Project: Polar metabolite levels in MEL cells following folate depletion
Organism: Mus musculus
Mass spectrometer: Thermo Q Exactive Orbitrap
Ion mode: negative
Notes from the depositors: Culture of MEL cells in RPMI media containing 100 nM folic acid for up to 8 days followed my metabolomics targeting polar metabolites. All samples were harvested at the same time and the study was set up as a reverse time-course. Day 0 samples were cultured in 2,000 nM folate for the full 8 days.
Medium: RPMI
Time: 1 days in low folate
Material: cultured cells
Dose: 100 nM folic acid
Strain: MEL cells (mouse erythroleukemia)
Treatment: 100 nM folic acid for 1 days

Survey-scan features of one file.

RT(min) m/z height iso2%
0.33 98.949 9.8e4 -
0.35 156.944 6.4e4 -
0.43 96.978 3.3e5 -
0.48 198.151 2.4e4 -
0.57 135.940 3.1e4 -
0.62 128.036 4.0e5 -
0.62 93.010 2.4e4 -
0.70 232.925 2.2e5 -
0.70 154.948 1.0e5 -
0.70 370.870 6.1e4 -
0.70 156.944 5.9e4 -
0.70 254.907 2.5e4 -
0.75 125.900 2.7e4 -
0.77 122.968 5.4e5 -
0.77 95.980 4.6e5 -
0.77 86.000 1.8e5 -
0.80 310.903 6.5e4 -
0.82 219.940 2.4e4 -
0.85 132.049 2.3e4 -
0.85 334.898 2.3e4 -
0.87 96.978 3.3e5 -
0.95 381.233 2.6e4 -
0.97 135.940 3.3e4 -
1.04 232.925 2.9e5 -
1.04 310.903 9.5e4 -
1.04 370.870 7.0e4 -
1.04 233.925 5.7e4 -
1.04 174.955 3.9e4 -
1.04 142.981 2.6e4 -
1.17 94.984 6.9e4 -
1.22 132.057 2.7e4 -
1.27 107.025 2.7e4 -
1.39 232.925 2.2e5 -
1.39 156.944 6.5e4 -
1.39 215.013 2.9e4 -
1.39 94.985 2.8e4 -
1.39 146.046 2.3e4 -
1.39 319.900 2.3e4 -
1.42 94.978 6.1e4 -
1.42 135.951 2.6e4 -
1.44 187.134 2.3e4 -
1.47 125.901 2.8e4 -
1.47 275.169 2.6e4 -
1.49 194.940 8.8e4 -
1.49 112.052 2.4e4 -
1.52 241.182 2.4e4 -
1.56 388.787 1.4e5 -
1.56 389.278 7.3e4 -
1.59 793.509 5.3e5 -
1.59 817.509 2.6e5 -
1.59 423.754 1.9e5 -
1.59 769.509 1.8e5 -
1.59 415.755 1.8e5 -
1.59 843.526 1.7e5 -
1.59 797.540 1.6e5 -
1.59 717.477 1.5e5 -
1.59 580.366 1.2e5 -
1.59 579.359 1.0e5 -
1.59 567.358 9.4e4 -
1.59 845.539 8.9e4 -
1.59 566.351 8.9e4 -
1.59 767.494 8.6e4 -
1.59 435.235 8.1e4 -
1.59 91.061 7.1e4 -
1.59 799.553 6.4e4 -
1.59 91.059 5.3e4 -
1.61 463.266 5.4e5 -
1.61 782.505 4.9e5 -
1.61 832.519 4.3e5 -
1.61 462.258 4.3e5 -
1.61 806.504 4.3e5 -
1.61 465.306 4.2e5 -
1.61 791.494 4.1e5 -
1.61 449.251 3.5e5 -
1.61 810.538 3.4e5 -
1.61 771.525 3.1e5 -
1.61 403.754 2.5e5 -
1.61 907.541 2.4e5 -
1.61 379.755 1.9e5 -
1.61 416.762 1.8e5 -
1.61 448.243 1.6e5 -
1.61 743.492 1.6e5 -
1.61 391.754 1.6e5 -
1.61 390.747 1.5e5 -
1.61 378.747 1.4e5 -
1.61 461.250 1.4e5 -
1.61 402.747 1.3e5 -
1.61 365.739 1.3e5 -
1.61 392.762 1.3e5 -
1.61 404.762 1.2e5 -
1.61 804.489 9.5e4 -
1.61 691.461 6.4e4 -
1.61 831.507 6.2e4 -
1.61 847.550 6.2e4 -
1.61 903.565 5.8e4 -
1.64 833.524 5.2e5 -
1.64 909.556 5.2e5 -
1.64 859.541 4.8e5 -
1.64 758.505 4.5e5 -
1.64 945.363 4.3e5 23
1.64 786.537 4.2e5 56
1.64 857.526 4.1e5 -
1.64 719.492 4.0e5 -
1.64 784.520 4.0e5 -
1.64 881.526 3.3e5 -
1.64 911.571 3.2e5 24
1.64 673.486 1.9e5 -
1.64 645.454 1.5e5 -
1.64 724.534 1.1e5 -
1.64 780.489 9.5e4 -
1.64 901.552 8.0e4 -
1.64 473.284 7.4e4 -
1.64 830.503 7.3e4 -
1.64 83.061 7.0e4 -
1.64 756.490 6.8e4 -
1.64 826.566 6.5e4 -
1.64 643.438 5.9e4 -
1.64 730.473 5.3e4 -
1.64 83.059 4.9e4 -
1.66 367.360 4.0e5 -
1.66 273.128 3.8e5 -
1.66 868.578 3.8e5 -
1.66 842.563 3.0e5 -
1.66 866.562 2.9e5 -
1.66 736.498 2.6e5 -
1.66 381.233 2.5e5 -
1.66 425.259 1.9e5 -
1.66 840.547 1.9e5 -
1.66 892.577 1.8e5 -
1.66 671.469 1.8e5 -
1.66 534.490 1.8e5 -
1.66 311.296 1.8e5 -
1.66 870.594 1.6e5 -
1.66 894.592 1.5e5 -
1.66 714.513 1.5e5 -
1.66 314.079 1.4e5 -
1.66 393.375 1.4e5 -
1.66 337.206 1.4e5 -
1.66 855.511 1.3e5 -
1.66 508.475 1.1e5 -
1.66 828.582 1.1e5 -
1.66 688.498 1.0e5 -
1.66 363.328 9.5e4 -
1.66 802.568 7.3e4 -
1.66 854.600 7.2e4 -
1.66 351.328 7.0e4 -
1.66 353.344 6.9e4 -
1.66 852.583 6.2e4 -
1.66 90.953 5.9e4 -
1.66 421.228 5.5e4 -
1.66 879.567 5.5e4 -
1.68 313.079 5.4e5 -
1.68 397.228 3.3e5 -
1.68 816.546 3.2e5 -
1.68 339.328 3.1e5 -
1.68 353.202 3.0e5 -
1.68 309.281 2.6e5 -
1.68 806.561 2.6e5 -
1.68 722.519 2.2e5 -
1.68 337.312 1.6e5 -
1.68 778.531 1.3e5 -
1.68 311.100 1.3e5 -
1.68 804.546 1.3e5 -
1.68 441.254 1.1e5 -
1.68 511.306 1.1e5 -
1.68 716.529 1.1e5 -
1.68 699.500 1.0e5 -
1.68 88.063 7.9e4 -
1.68 697.485 7.7e4 -
1.68 752.553 7.4e4 -
1.68 88.062 7.0e4 -
1.68 698.519 6.7e4 -
1.68 297.281 6.6e4 -
1.68 90.954 6.5e4 -
1.68 871.543 6.3e4 -
1.68 522.491 5.7e4 -
1.68 167.038 5.3e4 -
1.68 726.548 5.3e4 -
1.71 536.506 5.0e5 -
1.71 778.567 4.8e5 -
1.71 804.582 3.6e5 -
1.71 483.276 1.9e5 -
1.71 832.576 1.9e5 -
1.71 832.613 1.8e5 -
1.71 509.290 1.7e5 -
1.71 303.234 1.7e5 -
1.71 327.234 1.5e5 -
1.71 830.598 1.5e5 -
1.71 689.480 1.5e5 -
1.71 307.265 1.4e5 -
1.71 555.276 1.3e5 -
1.71 742.544 1.2e5 -
1.71 415.344 1.1e5 -
1.71 481.260 1.1e5 -
1.71 305.217 1.0e5 -
1.71 417.360 1.0e5 -
1.71 700.534 1.0e5 -
1.71 329.250 9.7e4 -
1.71 313.166 9.6e4 -
1.71 750.550 9.3e4 -
1.71 359.282 9.1e4 -
1.71 239.239 8.6e4 -
1.71 315.076 7.9e4 -
1.71 395.391 5.9e4 -
1.71 874.623 5.6e4 -
1.71 686.483 5.3e4 -
1.73 644.603 2.5e5 -
1.73 279.234 2.1e5 -
1.73 313.276 1.4e5 -
1.73 329.307 1.3e5 -
1.73 763.568 1.2e5 -
1.73 436.245 1.1e5 -
1.73 305.249 1.0e5 -
1.73 661.448 8.7e4 -
1.73 295.265 7.9e4 -
1.73 327.292 4.9e4 -
1.76 389.329 5.1e5 -
1.76 267.234 2.6e5 -
1.76 277.185 2.6e5 -
1.76 291.201 1.8e5 -
1.76 528.275 1.2e5 -
1.76 481.750 1.2e5 -
1.76 343.171 9.0e4 -
1.76 301.218 8.1e4 -
1.76 506.290 7.3e4 -
1.76 710.430 6.8e4 -
1.78 297.244 2.1e5 -
1.78 388.157 2.1e5 -
1.78 280.953 1.9e5 -
1.78 218.987 1.3e5 -
1.78 287.260 9.7e4 -
1.78 618.587 9.6e4 -
1.78 297.048 7.9e4 -
1.78 361.298 7.7e4 -
1.78 552.274 4.8e4 -
1.78 480.743 4.7e4 -
1.78 285.244 4.5e4 -
1.80 646.618 1.8e5 -
1.80 390.241 1.4e5 -
1.80 469.248 1.1e5 -
1.80 225.187 1.0e5 -
1.80 248.081 9.9e4 -
1.80 780.576 6.0e4 -
1.80 196.985 5.5e4 -
1.80 182.989 5.0e4 -
1.83 277.145 5.3e5 -
1.83 219.176 4.7e5 -
1.83 297.148 4.0e5 -
1.83 236.106 2.7e5 -
1.83 467.280 2.4e5 -
1.83 239.130 2.1e5 -
1.83 522.285 2.1e5 -
1.83 223.029 2.1e5 -
1.83 269.213 1.8e5 -
1.83 213.187 1.6e5 -
1.83 240.059 1.5e5 -
1.83 621.308 1.4e5 -
1.83 114.936 1.4e5 -
1.83 299.203 1.3e5 -
1.83 482.758 1.2e5 -
1.83 619.293 1.2e5 -
1.83 585.364 1.2e5 -
1.83 464.316 1.2e5 -
1.83 241.057 1.1e5 -
1.83 595.291 7.7e4 -
1.83 526.259 7.3e4 -
1.83 195.140 7.3e4 -
1.83 568.271 7.0e4 -
1.83 132.930 6.9e4 -
1.83 341.162 5.9e4 -
1.83 462.301 5.8e4 -
1.83 307.156 5.3e4 -
1.83 235.134 5.2e4 -
1.85 128.036 3.8e5 -
1.85 163.062 3.4e5 -
1.85 309.173 3.2e5 -
1.85 271.228 3.0e5 -
1.85 221.155 2.6e5 -
1.85 524.301 2.1e5 -
1.85 568.365 2.0e5 -
1.85 423.290 1.7e5 -
1.85 244.138 1.5e5 -
1.85 168.990 1.3e5 -
1.85 494.255 9.7e4 -
1.85 235.171 9.5e4 -
1.85 570.380 8.6e4 -
1.85 236.097 8.3e4 -
1.85 220.147 7.8e4 -
1.85 313.239 7.3e4 -
1.85 468.240 6.8e4 -
1.85 225.150 6.7e4 -
1.85 229.055 6.5e4 -
1.85 604.328 5.7e4 -
1.85 207.140 5.5e4 -
1.85 243.197 4.3e4 -
1.87 269.140 5.4e5 -
1.87 496.270 4.0e5 -
1.87 571.292 3.2e5 -
1.87 478.295 2.9e5 -
1.87 481.247 1.5e5 -
1.87 193.091 1.5e5 -
1.87 288.128 1.2e5 -
1.87 480.312 1.1e5 -
1.87 437.269 8.6e4 -
1.87 421.274 7.1e4 -
1.87 351.219 7.0e4 -
1.87 353.235 7.0e4 -
1.87 377.235 6.7e4 -
1.87 209.155 5.1e4 -
1.87 311.224 5.0e4 -
1.87 285.135 4.6e4 -
1.90 282.208 5.0e5 -
1.90 584.360 4.9e5 -
1.90 409.238 3.6e5 -
1.90 395.258 3.4e5 -
1.90 435.253 2.2e5 -
1.90 482.256 2.0e5 -
1.90 470.256 1.7e5 -
1.90 211.135 1.6e5 -
1.90 456.240 1.3e5 -
1.90 407.222 9.7e4 -
1.90 457.249 8.6e4 -
1.90 230.122 7.6e4 -
1.90 213.150 6.5e4 -
1.90 285.208 6.1e4 -
1.90 197.155 6.1e4 -
1.90 292.193 5.9e4 -
1.90 197.119 5.7e4 -
1.90 628.330 5.4e4 -
1.90 500.280 5.1e4 -
1.90 468.283 4.8e4 -
1.90 443.232 4.7e4 -
1.92 452.280 2.9e5 -
1.92 253.145 2.4e5 -
1.92 436.285 2.1e5 -
1.92 580.328 8.6e4 -
1.92 569.276 7.7e4 -
1.92 540.332 7.5e4 -
1.92 469.296 7.3e4 -
1.92 313.130 5.7e4 -
1.92 568.329 5.5e4 -
1.92 495.262 5.1e4 -
1.95 542.348 5.3e5 -
1.95 498.291 4.7e5 -
1.95 329.191 2.0e5 -
1.95 268.192 1.1e5 -
1.95 270.208 9.7e4 -
1.95 450.264 8.8e4 -
1.95 329.234 8.6e4 -
1.95 216.107 8.3e4 -
1.95 260.134 6.7e4 -
1.95 209.095 6.2e4 -
1.95 281.177 5.6e4 -
1.95 287.224 4.1e4 -
1.95 226.146 3.9e4 -
1.97 166.041 4.4e5 -
1.97 554.313 3.5e5 -
1.97 149.010 1.5e5 -
1.97 281.060 1.3e5 -
1.97 258.118 1.3e5 -
1.97 381.206 8.0e4 -
1.97 295.156 6.9e4 -
1.97 183.140 6.8e4 -
1.97 317.127 4.9e4 -
1.97 113.000 4.7e4 -
1.97 311.151 4.5e4 -
1.97 273.135 4.5e4 -
1.97 229.145 4.2e4 -
1.99 228.197 4.4e5 -
1.99 202.091 2.3e5 -
1.99 155.108 1.4e5 -
1.99 149.098 8.7e4 -
1.99 153.093 8.2e4 -
1.99 438.301 7.4e4 -
1.99 201.023 7.3e4 -
1.99 199.134 7.0e4 -
1.99 569.368 6.1e4 -
1.99 542.311 4.6e4 -
2.02 528.296 2.3e5 -
2.02 221.082 2.2e5 -
2.02 163.113 1.4e5 -
2.02 177.093 1.2e5 -
2.02 173.119 1.1e5 -
2.02 214.182 1.0e5 -
2.02 256.102 7.5e4 -
2.02 134.895 6.4e4 -
2.02 958.525 6.2e4 -
2.02 483.262 4.9e4 -
2.02 99.020 4.5e4 -
2.02 191.108 4.3e4 -
2.04 240.161 3.5e5 -
2.04 283.192 3.2e5 -
2.04 255.125 4.6e4 -
2.04 193.087 3.2e4 -
2.07 178.067 1.1e5 -
2.07 425.232 7.7e4 -
2.07 163.077 6.6e4 -
2.07 187.134 6.1e4 -
2.07 105.990 5.0e4 -
2.07 903.469 4.2e4 -
